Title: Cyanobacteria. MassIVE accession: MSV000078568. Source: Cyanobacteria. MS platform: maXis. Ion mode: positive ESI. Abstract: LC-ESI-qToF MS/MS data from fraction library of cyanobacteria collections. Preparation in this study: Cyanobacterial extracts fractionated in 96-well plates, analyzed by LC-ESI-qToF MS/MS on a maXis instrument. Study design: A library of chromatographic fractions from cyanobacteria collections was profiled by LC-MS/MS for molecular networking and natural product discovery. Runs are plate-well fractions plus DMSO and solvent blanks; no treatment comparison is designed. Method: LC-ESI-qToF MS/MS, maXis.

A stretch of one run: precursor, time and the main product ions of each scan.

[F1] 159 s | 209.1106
strong (>30%): 89.881 131.027 131.126 133.023 134.982 137.138 146.008 147.120 148.077 151.072 152.063 179.944 181.128 183.149 184.968 186.967 187.012 190.128 191.107 193.110 198.997 207.137

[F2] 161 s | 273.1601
strong (>30%): 112.996 138.091 140.077 167.109 170.011 181.073 188.018 189.021 193.078 196.102 197.026 197.115 198.936 209.956 211.016 222.072 235.094 242.094 248.967 250.093 256.064 257.136

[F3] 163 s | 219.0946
strong (>30%): 105.068 115.051 129.050 130.067 134.951 148.043 155.069 157.044 158.043 158.105 160.048 168.060 178.907 178.960 179.059 186.061 186.093 187.053 195.105 200.077 210.063 217.100

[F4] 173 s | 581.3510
strong (>30%): 579.349
medium (5-30%): 154.072 163.094 193.123 209.112 276.115 289.137 316.084 337.197 349.175 365.233 376.243 377.061 379.237 381.247 435.195 442.693 511.249 536.305 549.333 550.322 579.150

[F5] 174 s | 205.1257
strong (>30%): 159.128 162.975 178.120
medium (5-30%): 105.069 126.998 128.989 131.058 139.973 149.095 152.844 153.068 157.031 157.051 161.087 163.853 170.053 171.043 181.005 184.968 187.078 196.133 203.109

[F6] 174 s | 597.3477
strong (>30%): 105.071 249.145 264.128 353.202 364.184 385.135 504.275 533.316 538.178 547.336 565.329 595.341
medium (5-30%): 135.083 204.100 224.068 235.106 379.250 409.209 433.802 507.296 576.189 594.316

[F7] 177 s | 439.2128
strong (>30%): 255.114 269.130 281.131 309.157 339.169 437.247
medium (5-30%): 137.059 143.101 155.072 243.109 251.095 293.130 295.143 299.136 307.157 323.169 325.158 340.171 353.183 419.235 422.231 437.177

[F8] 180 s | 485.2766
strong (>30%): 117.073 146.042 146.095 189.124 209.127 320.096 381.230 383.214 430.295 431.280 453.252 455.274 467.278 469.291 470.288 471.297 471.331 474.203 476.785 482.281 483.253 483.299

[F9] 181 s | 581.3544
strong (>30%): 337.197 549.338 579.350
medium (5-30%): 265.138 277.173 277.196 289.140 305.175 338.198 361.193 363.207 419.237 421.254 422.259 504.258 523.328 550.344 551.350 563.356 564.364 578.337 579.241

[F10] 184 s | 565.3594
strong (>30%): 563.352
medium (5-30%): 123.050 203.099 288.180 299.114 313.172 403.236 418.184 447.269 488.307 493.111 545.344 547.359 562.335 563.272
weak (<5%): 126.065 195.111 487.303 490.351 520.235 548.351 562.805

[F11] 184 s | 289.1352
strong (>30%): 167.106 171.087 209.117 210.108 216.105 251.128 260.135 271.132
medium (5-30%): 158.085 190.095 198.061 202.061 205.091 208.098 213.100 213.120 213.158 224.124 225.129 232.126 272.126 287.140

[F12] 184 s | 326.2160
strong (>30%): 202.096 257.152 258.159
medium (5-30%): 155.084 159.073 160.076 171.081 172.083 186.064 189.089 199.097 200.104 201.088 203.101 256.141 259.162 285.153 299.192 311.215 324.300
weak (<5%): 212.096 243.136

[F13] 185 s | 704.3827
strong (>30%): 438.263 566.350 584.354 585.357
medium (5-30%): 159.115 199.118 241.064 299.180 308.774 380.292 402.190 439.262 440.268 464.275 498.280 513.319 581.370 586.358 626.369 644.383 645.392 701.360

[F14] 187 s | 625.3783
strong (>30%): 623.376
medium (5-30%): 157.098 265.145 351.219 469.238 545.344 563.356 564.360 565.368 571.269 622.278 622.390 623.170
weak (<5%): 251.139 291.164 448.278 449.282 453.228 507.329 549.282 550.282 566.374

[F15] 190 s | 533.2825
strong (>30%): 183.097 195.036 202.132 227.119 241.145 242.152 259.148 285.161 290.085 290.177 315.134 329.168 338.207 359.173 373.178 373.201 417.214 466.287 471.271 513.265 515.250 531.322

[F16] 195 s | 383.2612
strong (>30%): 79.031 159.118 203.152 218.094 229.095 240.168 255.117 258.184 285.160 297.155 300.184 315.172 328.147 337.043 343.671 345.119 358.245 363.269 367.263 369.253 381.225 381.266

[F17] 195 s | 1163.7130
strong (>30%): 623.377 624.375 625.387
medium (5-30%): 563.356 564.356 565.369 566.375 626.414
weak (<5%): 179.106 309.877 420.209 449.212 460.366 467.173 475.200 549.358 563.263 567.393 581.356 624.263 691.311 1054.482

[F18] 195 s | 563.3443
strong (>30%): 403.245 447.274 506.349 524.360 531.329 561.337
medium (5-30%): 173.071 181.126 199.130 303.162 361.236 391.250 405.265 432.199 434.296 488.344 501.315 507.361 525.373 532.330 545.354 547.357

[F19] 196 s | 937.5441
strong (>30%): 285.123 601.359 602.362 714.439 715.447
medium (5-30%): 100.112 286.122 333.179 359.192 377.204 411.231 430.233 453.295 474.254 487.297 492.271 563.353 564.353 588.339 623.376 716.447 937.551

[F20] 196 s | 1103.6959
strong (>30%): 563.354 564.357 565.366
medium (5-30%): 547.355 566.372 567.375 623.378 625.388
weak (<5%): 130.080 327.159 339.159 376.184 394.013 398.299 536.180 559.303 561.343 562.275 562.350 582.371 619.300 886.842

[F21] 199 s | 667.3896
strong (>30%): 145.105 147.083 169.029 171.848 174.034 187.102 266.162 267.095 279.169 339.155 341.670 374.211 379.221 381.317 438.211 468.205 547.356 548.371 550.352 607.377 608.380 665.437

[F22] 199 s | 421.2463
strong (>30%): 418.259 419.240
medium (5-30%): 133.069 167.140 171.833 182.984 188.151 196.992 201.125 229.135 236.233 276.188 292.167 299.193 317.171 358.678 382.713 385.147 387.207 401.246 405.211 406.261

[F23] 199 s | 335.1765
strong (>30%): 109.103 155.087 173.134 177.085 184.079 226.094 227.142 230.155 237.189 242.155 258.113 275.183 276.204 279.952 291.168 298.215 299.169 299.213 316.226 318.939 333.152 333.200

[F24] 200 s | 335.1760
strong (>30%): 117.068 177.123 203.142 242.155 298.216 299.216 316.225 317.236 333.204
medium (5-30%): 115.060 119.082 164.064 182.094 193.076 197.101 228.148 230.151 231.139 239.182 303.096 304.084 333.237

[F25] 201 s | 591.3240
strong (>30%): 299.181 373.175 531.364 532.368 589.321
medium (5-30%): 197.112 201.123 208.115 211.096 232.125 242.142 307.153 315.138 320.167 320.680 323.197 345.067 401.711 417.204 456.246 517.352 533.290

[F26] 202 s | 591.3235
strong (>30%): 531.367 532.370
medium (5-30%): 105.081 132.883 165.119 175.115 260.128 267.125 277.135 283.114 315.115 319.160 320.177 338.115 339.243 340.685 359.167 456.254 464.282 513.360 520.249 589.357

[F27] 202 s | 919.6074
strong (>30%): 471.308 472.314
medium (5-30%): 328.206 407.275 411.230 437.264 438.274 453.297 454.300 469.291 470.292 473.315 547.367 677.986
weak (<5%): 197.895 361.216 395.296 469.425 549.389 565.370 789.992 917.602

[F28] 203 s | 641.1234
strong (>30%): 452.126 453.129 454.122 639.360
medium (5-30%): 213.045 264.068 265.071 280.056 281.155 347.092 363.110 373.190 380.066 382.072 400.065 401.052 402.062 416.150 455.126 461.285 609.397 627.412

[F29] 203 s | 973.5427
strong (>30%): 623.374
medium (5-30%): 285.188 409.229 413.298 437.216 441.191 471.296 505.316 505.810 511.311 514.323 527.259 547.368 565.374 581.358 592.390 607.379 624.376 626.348 667.392 846.457 847.465

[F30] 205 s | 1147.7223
strong (>30%): 547.360 623.376 624.379
medium (5-30%): 545.343 546.355 548.362 549.373 565.365 625.385 626.395
weak (<5%): 320.669 348.120 359.266 445.213 445.272 482.416 607.379 621.571 641.356 683.345 685.356 686.342

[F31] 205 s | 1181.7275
strong (>30%): 581.366 623.377 624.378
medium (5-30%): 88.861 215.177 217.777 409.201 430.301 463.283 469.223 495.903 579.351 582.369 584.346 625.384 626.384 627.403 631.724 667.191 716.455 950.132 1181.741

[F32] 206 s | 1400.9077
strong (>30%): 469.292 487.303 488.305 935.621
medium (5-30%): 371.221 411.254 414.301 437.265 447.210 453.295 455.277 456.279 470.298 471.307 472.317 489.307 933.606 936.626 937.630 951.613 952.619 953.628

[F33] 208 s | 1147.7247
strong (>30%): 547.361 623.374 624.379 625.390
medium (5-30%): 548.362 565.366 626.388
weak (<5%): 413.193 549.369 550.361 567.292 590.199 607.373 625.283 627.255 627.393 667.402 680.405 685.341 687.357 688.362 1018.725

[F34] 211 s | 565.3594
strong (>30%): 563.353
medium (5-30%): 361.241 363.255 403.254 437.264 447.271 487.312 531.330 533.342 534.354 547.359 562.328
weak (<5%): 149.099 235.127 455.278 469.290 472.335 485.269 489.365 505.310 545.342 548.354

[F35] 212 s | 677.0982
strong (>30%): 452.127 641.135
medium (5-30%): 161.136 167.107 213.125 219.175 264.065 363.109 400.061 401.063 407.500 439.262 447.712 453.129 454.125 455.128 459.180 503.284 581.095 582.123 643.140 644.139

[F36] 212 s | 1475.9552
strong (>30%): 547.359
medium (5-30%): 487.301 513.250 514.258 545.262 548.364 549.363 563.356 1011.663 1014.591
weak (<5%): 290.177 427.195 467.248 469.294 491.242 531.256 545.342 564.360 587.819 1009.641 1012.682 1015.610

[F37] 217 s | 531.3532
strong (>30%): 67.067 142.075 159.114 187.072 197.134 214.826 256.166 263.135 284.126 344.793 384.159 405.245 429.300 447.302 450.280 451.276 473.284 487.843 495.243 513.247 529.292 529.356

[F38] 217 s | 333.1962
strong (>30%): 117.071 148.060 149.093 152.154 159.106 179.088 196.121 208.129 214.105 217.125 230.122 239.940 246.160 252.137 285.154 285.184 285.685 294.157 311.167 312.140 316.141 331.184

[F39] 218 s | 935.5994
strong (>30%): 469.291 471.306 487.303 488.306
medium (5-30%): 145.101 201.163 297.227 413.296 437.266 438.260 454.301 457.782 467.232 467.284 468.318 470.262 470.294 491.333 547.357 548.377 623.402 667.389

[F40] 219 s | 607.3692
strong (>30%): 547.360 548.365
medium (5-30%): 549.364 605.352
weak (<5%): 508.380 529.348 569.284

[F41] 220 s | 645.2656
strong (>30%): 319.184 531.324 643.279
medium (5-30%): 147.116 149.066 165.091 171.126 181.123 247.137 295.230 309.141 388.706 399.116 401.107 403.214 532.332 545.333 563.350 611.251 613.252 626.335 643.409

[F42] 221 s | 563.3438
strong (>30%): 387.206 561.325
medium (5-30%): 111.081 185.139 257.085 263.129 321.243 329.167 331.291 342.190 353.278 447.272 463.780 469.288 485.323 487.315 489.349 529.241 545.348 547.365 549.379 561.780

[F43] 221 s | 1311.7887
strong (>30%): 667.404 668.404
medium (5-30%): 293.114 299.110 414.715 605.343 607.375 608.377 669.406 1003.278
weak (<5%): 295.192 353.237 379.184 411.290 413.304 431.281 453.304 454.280 509.302 604.251 609.777 848.502

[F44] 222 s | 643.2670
strong (>30%): 319.183 401.109 447.279 531.333 532.332 545.354 563.350 611.249 641.358
medium (5-30%): 91.022 107.047 109.101 223.119 239.102 269.112 294.171 331.146 400.113 530.187 546.352 610.382 641.273

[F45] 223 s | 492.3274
strong (>30%): 119.087 133.099 165.132 211.148 221.155 222.158 229.145 240.175 298.227 317.126 334.247 377.236 408.284 449.292 453.290 454.306 454.348 461.324 462.350 487.230 489.313 490.328

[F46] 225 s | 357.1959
strong (>30%): 145.108 151.109 162.983 171.111 187.010 197.049 209.133 217.217 223.108 228.142 246.127 258.196 275.197 309.271 311.673 326.670 330.187 337.248 338.261 354.273 355.152 355.256

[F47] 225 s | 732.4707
strong (>30%): 161.002 182.868 210.127 231.180 261.131 271.163 290.172 304.175 311.252 325.204 333.167 353.140 405.310 407.249 409.314 410.749 437.192 450.749 472.298 592.315 673.876 723.339

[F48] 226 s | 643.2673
strong (>30%): 531.327 532.335 545.350 611.262 613.256
medium (5-30%): 165.087 169.078 183.132 313.094 317.069 319.184 321.166 363.254 399.113 447.265 485.188 529.192 567.366 573.584 609.098 612.256 641.390

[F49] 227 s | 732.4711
strong (>30%): 271.126 290.172 407.247 577.303
medium (5-30%): 127.985 195.117 263.112 270.931 271.180 286.069 413.679 421.236 431.248 437.192 438.214 469.293 485.253 520.352 607.245 626.189 680.989 696.439

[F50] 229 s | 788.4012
strong (>30%): 111.077 198.108 253.103 367.225 428.768 438.260 498.288 530.326 608.366 668.378 669.385 670.388 689.073 728.414
medium (5-30%): 149.100 159.093 254.102 318.179 393.195 439.258 611.726 635.513

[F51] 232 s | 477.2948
strong (>30%): 477.301
medium (5-30%): 118.113 128.088 133.101 146.109 171.118 185.093 200.051 261.131 293.175 301.155 319.216 329.121 333.188 368.141 414.898 424.803 432.936 459.794 474.329 475.226 475.332

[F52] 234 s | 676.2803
strong (>30%): 157.083 167.084 173.074 212.122 215.077 229.168 240.070 253.063 268.101 269.121 312.111 353.114 359.184 361.106 382.141 414.821 418.241 487.131 494.180 526.294 581.221 627.350

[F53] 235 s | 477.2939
strong (>30%): 124.079 151.073 151.146 163.115 177.130 215.106 271.180 275.054 279.123 286.180 303.186 381.273 384.249 404.304 409.728 413.132 423.119 444.340 458.318 461.776 468.283 475.331

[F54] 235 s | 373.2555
strong (>30%): 97.959 157.066 158.105 165.044 170.079 175.067 179.106 188.020 213.161 223.066 229.116 233.193 270.155 279.185 295.151 338.151 341.192 344.226 353.254 361.197 371.227 371.262

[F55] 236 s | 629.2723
strong (>30%): 547.360 548.370 627.283
medium (5-30%): 160.081 200.034 204.103 211.149 253.196 269.877 275.045 302.146 331.135 373.180 389.192 412.287 437.304 547.172 547.261 599.690 601.358 626.278 626.377

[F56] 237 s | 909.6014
strong (>30%): 225.161 419.293 420.295 437.195 437.309 438.312 455.313
medium (5-30%): 119.104 211.149 212.149 224.161 239.176 339.233 379.190 407.293 421.294 438.094 438.191 439.275 456.311 495.308 496.312

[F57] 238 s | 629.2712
strong (>30%): 547.359 627.286
medium (5-30%): 179.106 495.313 496.308 508.333 548.360 549.361 626.392
weak (<5%): 135.119 203.183 232.082 355.200 373.695 406.205 437.302 477.258 495.469 501.758 523.805 524.976 569.297

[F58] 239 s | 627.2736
strong (>30%): 547.359 548.364
medium (5-30%): 253.193 265.196 342.679 388.157 394.235 402.695 463.294 478.281 543.301 545.345 546.344 549.374 624.116 624.379 625.129 625.266 625.355 625.367 625.389 625.441

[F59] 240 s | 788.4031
strong (>30%): 438.260 439.263 608.356 668.377
medium (5-30%): 253.105 254.110 335.214 372.216 440.271 459.294 477.303 498.281 499.289 530.323 531.330 548.335 597.344 598.342 609.360 669.375 728.400 729.403

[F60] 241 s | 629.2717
strong (>30%): 547.360 548.361 627.285
medium (5-30%): 463.307 549.378
weak (<5%): 95.081 107.090 159.118 173.129 335.206 342.674 365.227 371.164 373.182 464.293 469.292 504.102 545.342 546.351 626.119 626.272 627.081
